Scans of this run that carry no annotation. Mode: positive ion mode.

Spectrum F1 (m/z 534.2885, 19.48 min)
104.1057 (100), 184.0707 (32), 475.2150 (17), 534.2955 (3), 516.3383 (2), 419.1804 (2), 162.9527 (1)

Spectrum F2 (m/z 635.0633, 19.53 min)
617.5135 (100), 616.7726 (41), 603.3423 (24), 576.2297 (20), 575.2506 (17), 171.0060 (9), 170.0324 (9), 184.0865 (8), 618.4398 (8), 626.9561 (8), 571.6145 (8), 385.1476 (7), 577.7072 (7), 589.4892 (7), 505.2637 (7), 532.4443 (7), 291.0948 (6), 583.3712 (6)

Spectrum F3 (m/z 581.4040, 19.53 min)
117.0085 (100), 104.1058 (56), 443.3059 (47), 184.0704 (24), 525.1720 (22), 118.0119 (21), 551.1552 (21), 133.0839 (7), 119.0126 (7), 393.0837 (6), 273.1750 (5), 185.0757 (4), 281.1165 (4), 478.3170 (3), 287.0430 (3), 474.7625 (3), 237.1002 (3), 466.5023 (2)

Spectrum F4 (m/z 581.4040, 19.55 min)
523.4270 (100), 551.1767 (74), 525.2455 (27), 563.2590 (25), 522.5923 (24), 443.3886 (19), 521.2081 (9), 435.1945 (8), 564.2803 (8), 550.5250 (7), 549.2784 (5), 496.4109 (4), 573.0085 (4), 524.3090 (4), 552.3370 (3), 371.1736 (3), 399.1934 (3), 505.3100 (3)

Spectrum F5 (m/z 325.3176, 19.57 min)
307.2860 (100), 267.2925 (83), 232.1704 (54), 205.1693 (50), 231.2062 (43), 281.1907 (32), 105.0323 (24), 251.2823 (22), 225.1923 (19), 213.0867 (17), 230.1776 (16), 265.0948 (16), 269.2998 (15), 193.1102 (14), 207.1942 (14), 247.1196 (14), 283.1323 (13), 210.8929 (12)

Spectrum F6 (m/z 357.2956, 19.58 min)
115.0376 (100), 316.8542 (78), 287.0031 (34), 267.9645 (22), 326.8492 (18), 105.0319 (9), 286.0066 (9), 282.2760 (8), 339.2292 (8), 317.8588 (7), 227.9240 (6), 254.2068 (6), 268.9888 (6), 117.0678 (5), 109.0997 (4), 276.7147 (4), 213.7517 (4), 135.0625 (4)

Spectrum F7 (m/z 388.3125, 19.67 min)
371.3295 (100), 269.2449 (54), 370.2177 (40), 343.3357 (21), 388.3140 (20), 347.0911 (18), 254.3206 (16), 275.9821 (14), 285.3445 (12), 259.2264 (8), 282.9104 (8), 211.2253 (8), 271.1901 (7), 328.0223 (7), 350.3711 (6), 351.9425 (6), 372.3842 (5), 332.1585 (5)

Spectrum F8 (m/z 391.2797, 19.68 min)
373.3153 (100), 279.1586 (100), 149.0602 (90), 335.1730 (58), 261.1368 (53), 167.0975 (22), 355.3668 (17), 374.4154 (16), 349.2099 (15), 71.1013 (13), 329.3971 (12), 333.1003 (12), 292.1905 (10), 111.0975 (9), 363.3834 (9), 371.1897 (9), 161.0235 (8), 289.1579 (8)

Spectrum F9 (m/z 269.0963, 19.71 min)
251.1497 (100), 237.1785 (18), 233.2603 (17), 209.0212 (7), 250.2732 (5), 155.1744 (4), 123.1078 (4), 111.0908 (4), 137.0767 (4), 241.1830 (4), 205.1460 (4), 213.2329 (3), 151.0912 (3), 135.0136 (3), 179.1264 (3), 125.1232 (3), 215.1924 (3), 210.1556 (2)

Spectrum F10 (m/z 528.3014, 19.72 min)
387.2848 (100), 283.2595 (23), 201.1094 (20), 356.2906 (14), 119.0842 (7), 104.1058 (7), 131.0839 (6), 105.0687 (6), 93.0688 (5), 133.0997 (5), 145.0991 (5), 91.0532 (5), 95.0845 (5), 107.0843 (5), 121.0997 (4), 313.2479 (4), 98.9831 (4), 339.2844 (4)

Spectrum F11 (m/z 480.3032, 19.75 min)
339.2848 (100), 420.2536 (6), 265.2491 (3), 95.0845 (2), 308.2903 (2), 135.1150 (2), 109.0999 (2), 97.1001 (2), 121.0996 (2), 247.2391 (2), 163.0133 (1), 421.2559 (1), 287.2019 (1), 269.1923 (1), 149.1309 (1)

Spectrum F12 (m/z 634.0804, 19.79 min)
169.9873 (100), 602.0791 (49), 574.0734 (13), 138.0875 (8), 616.3988 (8), 617.5753 (5), 615.4542 (5), 602.7834 (4), 606.4540 (4), 589.0211 (4), 575.4395 (3), 546.1583 (3), 265.1703 (2), 522.1561 (2), 532.4272 (2), 275.1674 (2), 545.4349 (2), 574.8261 (2)

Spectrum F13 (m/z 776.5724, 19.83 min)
591.6147 (100), 758.5330 (70), 184.0200 (39), 674.3182 (32), 740.4932 (30), 615.0159 (18), 702.2618 (15), 716.5116 (12), 732.2837 (10), 352.0109 (10), 715.2466 (10), 329.0571 (10), 703.4404 (10), 628.5782 (9), 549.1692 (8), 500.4596 (8), 730.5267 (8), 547.3790 (8)

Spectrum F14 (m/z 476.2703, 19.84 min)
433.2267 (100), 313.2696 (41), 415.2164 (18), 195.0001 (11), 120.9646 (11), 353.2618 (7), 176.9899 (3), 145.9959 (3), 164.0060 (2), 133.0842 (1), 335.2510 (1)

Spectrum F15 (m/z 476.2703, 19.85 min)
415.2404 (100), 433.2334 (83), 458.2677 (23), 459.2691 (9), 416.2678 (5), 434.3011 (4), 420.2900 (4), 341.3037 (2)

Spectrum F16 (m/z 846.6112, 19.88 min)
661.6195 (100), 828.5070 (36), 639.6543 (30), 759.4672 (27), 829.7205 (14), 761.4559 (12), 787.5438 (10), 463.2890 (9), 618.3899 (8), 786.6381 (8), 825.0507 (7), 767.3539 (6), 586.4938 (6), 590.9294 (6), 617.6371 (5), 822.9113 (5), 757.3817 (5), 819.3917 (5)

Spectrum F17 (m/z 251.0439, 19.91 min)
233.1868 (100), 175.0778 (27), 193.2041 (16), 151.1018 (10), 123.1232 (7), 209.1264 (7), 135.0733 (7), 205.0793 (6), 179.1729 (6), 223.1376 (6), 190.0186 (6), 145.1417 (5), 210.2281 (5), 141.1076 (5), 215.0951 (5), 234.1017 (5), 187.1943 (4), 192.1967 (4)

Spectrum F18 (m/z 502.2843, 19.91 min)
339.2851 (100), 459.2426 (75), 164.0063 (59), 120.9647 (49), 361.2670 (13), 502.2806 (7), 145.9959 (4), 195.0003 (4), 441.2308 (2), 265.2492 (2), 135.1150 (1), 443.2729 (1)

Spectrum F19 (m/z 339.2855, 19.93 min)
339.2850 (100), 121.0997 (14), 135.1151 (13), 95.0845 (13), 97.1001 (10), 109.0999 (10), 149.1305 (7), 265.2493 (6), 111.1155 (5), 247.2387 (5), 107.0843 (5), 123.1153 (4), 93.0688 (3), 163.1461 (3), 139.1100 (3), 125.0946 (2), 153.1253 (2), 111.0791 (2)

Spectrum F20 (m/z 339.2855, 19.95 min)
321.1558 (100), 265.2256 (98), 247.2568 (51), 95.1292 (15), 135.1056 (14), 109.1110 (14), 165.1833 (14), 283.1561 (10), 121.0461 (10), 322.1153 (10), 149.0859 (9), 123.0560 (8), 163.1280 (7), 137.1223 (6), 209.2220 (6), 177.2190 (6), 267.2202 (5), 266.1595 (5)

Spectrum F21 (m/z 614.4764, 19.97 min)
415.2285 (100), 597.4411 (67), 596.4174 (10), 553.1906 (5), 357.1503 (4), 177.0577 (4), 554.3578 (4), 347.9531 (3), 571.1980 (3), 484.1272 (2), 133.0987 (2), 512.4633 (2), 358.1156 (2), 327.2826 (2), 222.9645 (2), 526.0881 (2), 518.4585 (2), 509.4728 (2)

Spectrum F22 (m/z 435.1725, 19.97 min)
224.9759 (100), 435.1718 (61), 98.9831 (38), 433.1558 (20), 210.9472 (12), 223.9753 (8), 431.1400 (4), 208.9504 (4), 212.9439 (4), 207.9729 (4), 208.9810 (3), 207.1718 (3), 228.9991 (3), 322.9118 (2), 415.1473 (2), 183.0390 (2), 417.1617 (1)

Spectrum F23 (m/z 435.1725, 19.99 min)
322.8611 (100), 324.9426 (44), 379.2490 (33), 320.9404 (33), 417.3326 (26), 433.0473 (20), 415.1263 (7), 210.8899 (7), 375.2328 (6), 228.9013 (5), 399.4365 (5), 212.8859 (5), 405.3397 (4), 324.1586 (4), 321.9729 (4), 431.3540 (4), 416.4404 (3), 325.9574 (3)

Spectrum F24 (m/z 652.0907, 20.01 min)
143.0684 (100), 115.0741 (42), 171.0629 (26), 184.0706 (18), 547.0493 (7), 125.0581 (6), 111.0432 (2), 144.1241 (2), 645.2087 (2), 176.9210 (2), 478.5640 (2), 434.7909 (2), 266.7011 (2), 146.8870 (2), 184.0296 (2), 185.8054 (2), 412.4176 (2), 358.1980 (2)

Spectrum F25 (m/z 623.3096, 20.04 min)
443.2652 (100), 605.3423 (12), 283.0060 (11), 477.4416 (5), 491.3854 (3), 381.3336 (3), 461.3489 (2), 367.2338 (2), 505.4296 (2), 265.1034 (2), 463.4072 (1), 444.1922 (1), 449.3358 (1), 357.1194 (1), 541.4853 (1)

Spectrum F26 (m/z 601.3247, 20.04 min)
262.0475 (100), 219.1714 (82), 263.0492 (35), 282.1053 (31), 104.1059 (27), 163.1099 (21), 601.3167 (18), 107.0480 (16), 248.9659 (15), 264.0949 (10), 340.2874 (9), 388.1484 (8), 156.0987 (7), 341.3034 (6), 128.0684 (5), 339.2879 (5), 135.0789 (4), 133.0845 (4)

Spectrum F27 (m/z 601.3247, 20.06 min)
583.3577 (100), 584.3190 (89), 388.2441 (74), 263.0437 (57), 262.0044 (53), 527.4435 (39), 487.3036 (39), 472.2994 (39), 543.4094 (38), 545.0386 (33), 470.7807 (31), 540.4052 (30), 510.8129 (26), 265.3195 (25), 273.1222 (25), 563.3784 (24), 435.2093 (24), 528.3201 (23)

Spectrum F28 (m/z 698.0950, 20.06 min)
184.0709 (100), 547.0487 (52), 101.0586 (30), 129.0531 (27), 505.0365 (11), 99.0431 (9), 142.0609 (8), 104.1060 (7), 514.3600 (7), 577.5197 (7), 575.0450 (6), 143.0680 (5), 115.0737 (4), 133.0856 (4), 139.0373 (4), 120.9656 (3), 146.9786 (3), 640.3343 (3)

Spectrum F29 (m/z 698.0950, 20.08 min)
680.9739 (100), 593.0743 (76), 575.1196 (39), 547.1003 (34), 633.0874 (31), 610.1221 (25), 679.6500 (14), 634.1005 (11), 599.5740 (11), 638.4130 (10), 637.4739 (7), 184.1241 (7), 217.0279 (6), 642.3380 (6), 171.0870 (5), 186.9781 (5), 653.6270 (4), 523.5239 (4)

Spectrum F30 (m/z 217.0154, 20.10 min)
217.0151 (100), 155.0682 (8), 173.0786 (6), 114.0899 (2), 157.0951 (2), 177.0058 (2), 111.0427 (2), 175.9829 (1), 199.0938 (1), 158.0099 (1), 138.9910 (1), 187.0011 (1), 161.0935 (1), 174.9685 (1), 115.0490 (1), 133.0992 (1)

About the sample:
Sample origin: Homo sapiens
Acquired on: LTQ Orbitrap Velos
Study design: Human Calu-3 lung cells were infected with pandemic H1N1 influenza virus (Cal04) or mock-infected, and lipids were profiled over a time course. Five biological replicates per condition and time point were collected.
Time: 7 h
Method: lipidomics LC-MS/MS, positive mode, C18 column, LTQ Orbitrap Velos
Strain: Calu-3
Material: cultured lung cells, lipid extract
Treatment: pandemic H1N1 influenza virus (Cal04)
Extract: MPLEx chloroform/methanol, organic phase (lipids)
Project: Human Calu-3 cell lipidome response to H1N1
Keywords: omics, lipidomics, H7N9
